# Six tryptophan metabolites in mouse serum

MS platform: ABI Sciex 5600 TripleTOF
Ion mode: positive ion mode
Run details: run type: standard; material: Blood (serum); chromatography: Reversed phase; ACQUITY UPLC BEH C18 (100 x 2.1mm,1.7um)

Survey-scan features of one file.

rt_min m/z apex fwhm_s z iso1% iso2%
6.91 249.1860 3.5e2 21 - - -
6.91 186.9567 3.2e2 28 - - -
6.91 97.9999 2.9e2 10 - - -
6.91 392.2884 2.6e2 52 - - -
6.91 119.0857 2.5e2 10 - - -
6.91 139.9637 2.3e2 18 - - -
6.91 68.9932 2.3e2 326 - - -
6.91 140.9915 2.1e2 26 - - -
6.91 195.0999 1.8e2 10 - - -
6.91 223.0929 9.9e1 36 - - -
6.95 190.9328 3.1e2 36 - - -
6.95 258.8857 1.3e2 26 - - -
6.95 209.1169 9.8e1 13 - - -
6.95 129.0526 7.7e1 41 - - -
6.95 102.0908 6.9e1 34 - - -
6.95 56.0500 4.9e1 23 - - -
6.99 387.0952 6.5e2 10 - - -
6.99 347.1034 3.0e2 13 - - -
6.99 241.1052 1.7e2 26 - - -
6.99 142.9630 1.1e2 21 - - -
6.99 138.9721 9.8e1 23 - - -
6.99 273.1088 8.4e1 34 - - -
6.99 136.0614 5.2e1 36 - - -
6.99 88.0745 4.8e1 10 - - -
7.04 109.1011 5.1e2 8 - - -
7.04 271.1518 2.8e2 8 - - -
7.04 55.0115 1.7e2 23 - - -
7.04 253.1777 1.5e2 49 - - -
7.04 69.0445 9.6e1 10 - - -
7.04 392.8157 9.4e1 21 - - -
7.04 139.0765 7.2e1 28 - - -
7.04 135.9252 6.3e1 23 - - -
7.08 193.0839 5.7e1 54 - - -
7.08 115.9386 5.1e1 13 - - -
7.12 358.2042 1.1e2 21 - - -
7.17 343.1069 6.7e2 10 - - -
7.17 303.1129 6.7e2 8 - - -
7.17 171.9919 1.1e2 31 - - -
7.17 137.9639 7.5e1 57 - - -
7.17 279.1589 7.5e1 26 - - -
7.17 160.9618 7.2e1 28 - - -
7.17 255.1221 6.7e1 13 - - -
7.17 207.0995 5.8e1 13 - - -
7.17 80.0509 5.4e1 16 - - -
7.17 123.9650 5.1e1 39 - - -
7.21 140.0675 6.8e2 23 1 16 -
7.21 273.1675 6.1e2 18 - - -
7.21 118.0857 5.8e2 44 - - -
7.21 136.0753 2.5e2 10 - - -
7.21 371.1032 2.4e2 16 - - -
7.21 384.3106 2.4e2 26 - - -
7.21 309.1278 2.2e2 18 - - -
7.21 301.1420 1.4e2 41 - - -
7.21 341.0915 1.4e2 23 - - -
7.21 303.8855 1.2e2 41 - - -
7.21 154.9674 1.1e2 10 - - -
7.21 123.0803 1.1e2 21 - - -
7.21 226.9517 9.8e1 13 - - -
7.21 62.8666 9.5e1 16 - - -
7.21 109.9438 7.9e1 10 - - -
7.21 70.9912 5.9e1 26 - - -
7.25 229.1414 2.0e2 23 - - -
7.25 235.1685 7.3e1 23 - - -
7.30 220.0341 8.5e2 8 - - -
7.30 146.0595 5.3e2 8 - - -
7.30 203.0028 4.2e2 8 - - -
7.30 301.0755 9.9e1 23 - - -
7.30 204.0980 6.3e1 21 - - -
7.30 536.1657 5.9e1 23 - - -
7.34 299.1476 6.0e2 13 - - -
7.34 159.9632 2.4e2 47 - - -
7.34 257.1426 2.3e2 34 - - -
7.34 135.0789 1.8e2 16 - - -
7.34 355.1094 1.8e2 16 - - -
7.34 144.0797 9.1e1 21 - - -
7.34 237.1470 7.8e1 28 - - -
7.34 219.1744 6.1e1 28 - - -
7.34 243.1190 6.0e1 23 - - -
7.34 128.1072 5.0e1 54 - - -
7.38 126.9630 2.3e2 26 - - -
7.38 253.9095 1.2e2 18 - - -
7.38 167.9164 1.2e2 23 - - -
7.38 371.3154 1.1e2 52 - - -
7.38 261.1306 8.7e1 41 - - -
7.38 205.0842 8.2e1 44 - - -
7.38 72.0799 7.3e1 28 - - -
7.38 286.9216 7.0e1 21 - - -
7.38 332.2802 4.6e1 28 - - -
7.38 251.1251 4.0e1 21 - - -
7.43 123.0984 5.6e1 23 - - -
7.47 80.0492 5.1e1 65 - - -
7.51 245.0783 7.8e1 21 - - -
7.51 191.9355 3.9e1 16 - - -
7.56 255.0594 1.7e2 41 - - -
7.56 281.1360 6.7e1 31 - - -
7.56 209.1151 5.8e1 21 - - -
7.56 348.8851 5.7e1 23 - - -
7.56 225.9125 4.6e1 18 - - -
7.60 208.9437 6.1e2 34 - - -
7.60 519.1394 4.4e2 21 - - -
7.60 128.9504 4.1e2 28 - - -
7.60 392.2828 3.8e2 23 - - -
7.60 199.0943 3.6e2 23 - - -
7.60 184.0583 3.1e2 16 - - -
7.60 313.1442 2.1e2 70 - - -
7.60 445.1159 2.0e2 13 - - -
7.60 100.9556 1.9e2 10 - - -
7.60 371.0985 1.4e2 31 - - -
7.60 359.2062 1.4e2 16 - - -
7.60 195.1007 1.0e2 44 - - -
7.60 145.0504 8.7e1 21 - - -
7.60 139.0737 8.5e1 23 - - -
7.60 97.9992 8.3e1 13 - - -
7.60 110.0082 7.6e1 18 - - -
7.64 285.1304 1.9e2 18 - - -
7.64 393.2154 1.7e2 13 - - -
7.64 437.2318 1.5e2 13 - - -
7.64 251.1649 1.3e2 16 - - -
7.64 128.9702 1.0e2 54 - - -
7.64 129.0530 9.6e1 75 - - -
7.64 267.1211 9.1e1 21 - - -
7.64 193.1238 7.8e1 36 - - -
7.64 177.0890 6.6e1 21 - - -
7.64 225.1109 6.4e1 34 - - -
7.73 285.8831 7.3e1 26 - - -
7.77 303.1169 1.7e2 16 - - -
7.77 169.0859 4.0e1 26 - - -
7.77 137.0971 3.4e1 18 - - -
7.77 102.0909 3.2e1 52 - - -
7.81 245.0803 1.3e2 36 - - -
7.81 237.1684 9.3e1 34 - - -
7.81 125.9862 8.2e1 39 - - -
7.81 221.1533 4.6e1 23 - - -
7.86 217.1044 3.2e2 16 - - -
7.86 194.1178 2.8e2 16 - - -
7.86 182.9619 2.5e2 16 - - -
7.86 358.2008 2.2e2 21 - - -
7.86 356.2788 1.9e2 44 - - -
7.86 211.1313 1.3e2 18 - - -
7.86 197.1138 1.2e2 21 - - -
7.86 275.8880 1.1e2 18 - - -
7.86 299.1456 9.4e1 16 - - -
7.86 273.1653 9.0e1 18 - - -
7.86 207.0998 7.8e1 18 - - -
7.86 239.1252 7.5e1 41 - - -
7.86 59.0490 7.5e1 34 - - -
7.90 341.0946 2.4e2 31 - - -
7.90 257.1359 2.3e2 21 - - -
7.90 235.1678 1.8e2 13 - - -
7.90 668.8450 1.8e2 13 - - -
7.90 351.1012 1.3e2 36 - - -
7.90 305.1583 1.2e2 34 - - -
7.90 134.0804 1.2e2 18 - - -
7.90 153.0919 1.0e2 23 - - -
7.90 279.1606 9.2e1 34 - - -
7.90 87.9250 9.2e1 16 - - -
7.90 241.2533 7.9e1 16 - - -
7.90 223.1313 7.6e1 26 - - -
7.90 436.3413 7.1e1 23 - - -
7.90 123.9643 6.6e1 36 - - -
7.90 226.9113 6.4e1 21 - - -
7.94 321.1298 5.7e2 21 - - -
7.94 236.1679 2.7e2 47 - - -
7.94 351.0948 1.3e2 10 - - -
7.94 355.1071 1.3e2 10 - - -
7.94 138.9777 1.0e2 36 - - -
7.94 241.8849 1.0e2 26 - - -
7.94 125.0945 6.8e1 49 - - -
7.94 115.9386 6.6e1 31 - - -
7.94 137.9637 6.4e1 44 - - -
7.99 329.1561 2.3e2 18 - - -
7.99 158.0951 7.6e1 28 - - -
7.99 183.0751 7.4e1 49 - - -
8.03 186.2212 6.8e2 13 - - -
8.03 151.1119 6.3e1 41 - - -
8.07 179.1060 7.8e1 34 - - -
8.07 193.1194 5.2e1 28 - - -
8.07 218.9263 5.0e1 28 - - -
8.07 136.0614 4.9e1 54 - - -
8.07 52.0053 3.9e1 36 - - -
8.12 291.1147 8.2e1 26 - - -
8.12 56.0493 5.2e1 34 - - -
8.12 107.0844 3.6e1 28 - - -
8.16 310.1143 8.9e1 26 - - -
8.16 419.3154 6.5e1 21 - - -
8.16 249.1079 5.9e1 13 - - -
8.16 193.0828 5.9e1 31 - - -
8.16 67.0215 4.4e1 39 - - -
8.20 233.0784 4.1e2 10 - - -
8.20 229.1393 1.3e2 18 - - -
8.20 279.1553 9.8e1 18 - - -
8.20 301.1390 9.2e1 44 - - -
8.20 253.1400 7.2e1 18 - - -
8.20 204.0973 5.2e1 36 - - -
8.20 77.9982 5.0e1 62 - - -
8.20 61.0072 4.6e1 52 - - -
8.20 235.1317 3.8e1 18 - - -
8.25 292.1057 6.3e1 31 - - -
8.25 155.0021 5.0e1 18 - - -
8.25 94.9654 3.7e1 21 - - -
